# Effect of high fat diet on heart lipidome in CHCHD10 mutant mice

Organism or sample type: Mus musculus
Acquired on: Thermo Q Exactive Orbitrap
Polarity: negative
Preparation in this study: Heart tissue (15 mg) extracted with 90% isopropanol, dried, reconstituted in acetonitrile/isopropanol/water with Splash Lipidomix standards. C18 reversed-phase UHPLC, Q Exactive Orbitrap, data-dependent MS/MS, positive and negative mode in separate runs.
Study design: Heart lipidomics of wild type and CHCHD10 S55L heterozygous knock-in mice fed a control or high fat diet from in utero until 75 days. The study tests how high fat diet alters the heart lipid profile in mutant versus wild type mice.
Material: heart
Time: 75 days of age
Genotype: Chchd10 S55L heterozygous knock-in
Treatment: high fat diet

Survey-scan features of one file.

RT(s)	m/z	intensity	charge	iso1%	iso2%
1036	326.187	9.8e4	-	-	-
1036	1521.071	5.2e4	-	-	-
1036	340.203	4.9e4	-	-	-
1037	1496.069	4.3e5	-	-	-
1037	904.570	4.3e5	1	67	-
1037	857.602	3.3e5	-	-	-
1037	823.484	2.8e5	-	-	-
1037	708.498	2.6e5	1	39	-
1037	899.566	2.1e5	1	60	-
1037	1576.053	1.4e5	-	-	-
1037	1502.016	1.3e5	1	78	-
1037	874.484	1.3e5	-	-	-
1037	1551.039	9.4e4	-	-	-
1038	1526.037	4.0e5	1	100	106
1038	868.465	2.9e5	1	26	-
1038	801.504	2.7e5	-	-	-
1038	823.549	2.1e5	-	-	-
1038	822.471	2.1e5	-	-	-
1038	844.561	1.5e5	-	-	-
1038	925.592	1.1e5	-	-	-
1039	869.567	3.3e5	-	-	-
1039	1570.099	2.1e5	1	81	-
1039	895.575	1.8e5	-	-	-
1039	1582.111	5.5e4	-	-	-
1041	696.498	3.6e5	1	45	-
1041	841.522	2.1e5	-	-	-
1041	1513.048	2.1e5	1	105	45
1041	1544.087	1.3e5	1	95	-
1042	1556.102	3.3e5	1	109	64
1042	777.526	1.9e5	1	34	-
1042	794.569	1.3e5	-	-	-
1042	877.578	1.2e5	-	-	-
1042	937.584	7.9e4	-	-	-
1043	920.564	5.8e5	1	51	-
1043	827.520	3.2e5	-	-	-
1043	904.609	2.0e5	-	-	-
1043	842.547	1.9e5	1	64	83
1043	765.083	1.3e5	-	-	-
1043	761.553	1.0e5	-	-	-
1044	744.564	5.4e5	1	37	-
1044	1552.053	5.1e5	1	104	101
1044	1539.061	2.8e5	1	126	53
1044	793.555	2.2e5	-	-	-
1044	900.499	1.4e5	-	-	-
1044	217.733	5.7e4	-	-	-
1045	561.523	3.8e5	1	53	-
1045	894.482	3.0e5	-	-	-
1045	862.502	2.4e5	1	25	-
1045	848.485	2.3e5	-	-	-
1045	849.495	2.1e5	-	-	-
1045	578.513	2.0e5	-	-	-
1045	699.496	1.3e5	-	-	-
1045	951.458	6.5e4	-	-	-
1045	1249.774	5.7e4	-	-	-
1046	1517.130	5.1e5	1	91	35
1046	793.609	3.2e5	1	60	-
1046	776.521	2.8e5	-	-	-
1046	1556.085	2.2e5	-	-	-
1046	1576.125	1.8e5	-	-	-
1046	979.555	1.1e5	-	-	-
1047	737.584	2.2e5	-	-	-
1047	734.514	1.5e5	-	-	-
1047	205.654	1.3e5	-	-	-
1047	814.592	1.2e5	-	-	-
1049	554.478	2.4e5	1	46	-
1050	849.549	4.9e5	-	-	-
1050	799.551	4.4e5	1	56	-
1050	221.894	2.8e5	-	-	-
1050	750.543	2.3e5	-	-	-
1050	1594.138	2.3e5	-	-	-
1050	1017.525	1.2e5	-	-	-
1050	222.145	1.2e5	-	-	-
1051	865.591	2.9e5	-	-	-
1051	972.541	1.5e5	-	-	-
1051	971.528	1.1e5	-	-	-
1053	878.553	6.6e5	1	33	-
1053	1235.793	8.9e4	-	-	-
1054	841.521	3.8e5	1	33	-
1054	904.569	2.9e5	1	59	-
1054	848.581	2.0e5	-	-	-
1054	1165.987	2.0e5	-	-	-
1054	856.510	1.7e5	1	64	-
1054	773.607	1.2e5	-	-	-
1054	1266.984	8.4e4	-	-	-
1056	768.556	2.2e5	-	-	-
1056	914.461	1.1e5	-	-	-
1057	866.593	6.0e5	1	48	-
1057	1480.040	4.1e5	1	105	-
1057	1498.086	2.9e5	1	88	57
1057	798.469	2.0e5	-	-	-
1057	1261.805	1.5e5	-	-	-
1057	812.487	9.5e4	-	-	-
1058	801.567	4.8e5	-	-	-
1058	1530.090	3.9e5	1	132	73
1058	1506.073	3.2e5	1	94	-
1058	855.560	1.4e5	-	-	-
1058	1276.802	1.3e5	-	-	-
1059	1539.091	4.8e5	-	-	-
1059	830.477	3.5e5	-	-	-
1059	1538.093	3.0e5	-	-	-
1059	877.475	2.6e5	-	-	-
1059	934.450	2.2e5	-	-	-
1059	1505.073	2.1e5	-	-	-
1059	901.442	1.7e5	-	-	-
1060	1259.799	4.8e5	1	77	-
1060	787.595	3.7e5	1	67	-
1060	933.600	2.2e5	-	-	-
1060	821.554	2.1e5	-	-	-
1060	632.885	6.9e4	-	-	-
1061	1517.015	3.4e5	-	-	-
1061	747.426	3.3e5	-	-	-
1061	880.570	2.9e5	1	63	-
1061	736.551	2.0e5	-	-	-
1061	327.232	1.2e5	-	-	-
1061	232.365	8.3e4	-	-	-
1062	1249.779	6.4e5	1	60	26
1062	1524.048	4.0e5	1	72	-
1062	231.931	3.8e5	-	-	-
1062	933.447	3.0e5	-	-	-
1062	1510.026	2.8e5	1	144	-
1062	634.882	2.8e5	-	-	-
1062	1504.070	2.3e5	-	-	-
1062	1275.795	2.0e5	-	-	-
1062	232.370	8.9e4	-	-	-
1062	279.232	5.8e4	-	-	-
1064	740.455	6.2e5	-	-	-
1064	876.471	4.3e5	-	-	-
1064	570.466	2.6e5	-	-	-
1064	831.487	2.1e5	-	-	-
1064	748.060	1.0e5	-	-	-
1065	311.169	5.1e5	1	15	-
1065	1565.961	3.1e5	-	-	-
1065	858.526	2.9e5	-	-	-
1065	747.607	2.4e5	-	-	-
1065	803.521	2.2e5	-	-	-
1066	325.184	4.9e5	-	-	-
1066	1586.071	3.3e5	1	56	-
1066	1578.076	3.3e5	1	70	-
1066	1560.062	2.4e5	1	115	-
1066	1507.062	2.3e5	-	-	-
1066	1366.977	2.0e5	-	-	-
1066	1552.061	1.9e5	-	-	-
1066	1554.077	1.8e5	-	-	-
1066	221.154	6.8e4	-	-	-
1066	265.148	6.5e4	-	-	-
1067	339.200	4.4e5	-	-	-
1067	1538.054	3.2e5	-	-	-
1067	481.333	6.8e4	-	-	-
1067	650.949	6.5e4	-	-	-
1068	293.176	3.9e5	-	-	-
1068	872.573	2.8e5	-	-	-
1068	794.535	2.7e5	1	52	-
1068	902.486	2.4e5	-	-	-
1068	1542.027	2.4e5	1	91	-
1068	1536.041	2.3e5	-	-	-
1068	804.524	1.6e5	-	-	-
1068	297.153	1.5e5	-	-	-
1069	473.282	1.3e5	-	-	-
1069	824.487	1.2e5	-	-	-
1070	952.591	4.5e5	-	-	-
1070	1556.102	2.7e5	1	118	65
1070	561.489	1.8e5	-	-	-
1072	875.566	5.2e5	1	47	-
1072	1545.110	3.8e5	-	-	-
1072	1518.090	3.3e5	1	68	-
1072	825.566	3.0e5	-	-	-
1072	1541.117	2.9e5	1	49	-
1072	215.010	2.3e5	-	-	-
1072	1544.110	2.3e5	-	-	-
1072	857.503	2.0e5	-	-	-
1072	756.553	1.9e5	-	-	-
1072	959.616	1.5e5	-	-	-
1073	848.583	3.3e5	1	54	-
1073	752.524	2.7e5	1	57	-
1073	851.565	2.5e5	-	-	-
1073	884.564	2.4e5	-	-	-
1073	833.568	2.1e5	-	-	-
1073	823.551	1.8e5	-	-	-
1073	1550.109	1.7e5	-	-	-
1073	906.584	1.7e5	-	-	-
1073	795.574	1.1e5	-	-	-
1073	236.105	1.1e5	-	-	-
1074	1574.116	6.5e5	1	99	54
1074	981.569	2.7e5	-	-	-
1074	844.564	1.7e5	1	82	-
1074	1466.972	1.4e5	-	-	-
1076	864.613	6.1e5	1	42	-
1076	794.568	2.6e5	-	-	-
1076	824.545	2.3e5	-	-	-
1076	690.006	1.3e5	-	-	-
1077	877.916	2.9e5	1	67	-
1077	879.710	2.6e5	-	-	-
1077	1577.128	1.6e5	-	-	-
1077	858.607	6.4e4	-	-	-
1079	219.651	6.2e5	-	-	-
1079	1008.550	3.7e5	1	54	-
1079	962.554	3.2e5	1	74	17
1079	879.481	3.2e5	-	-	-
1079	219.901	3.1e5	-	-	-
1079	930.560	2.8e5	1	39	-
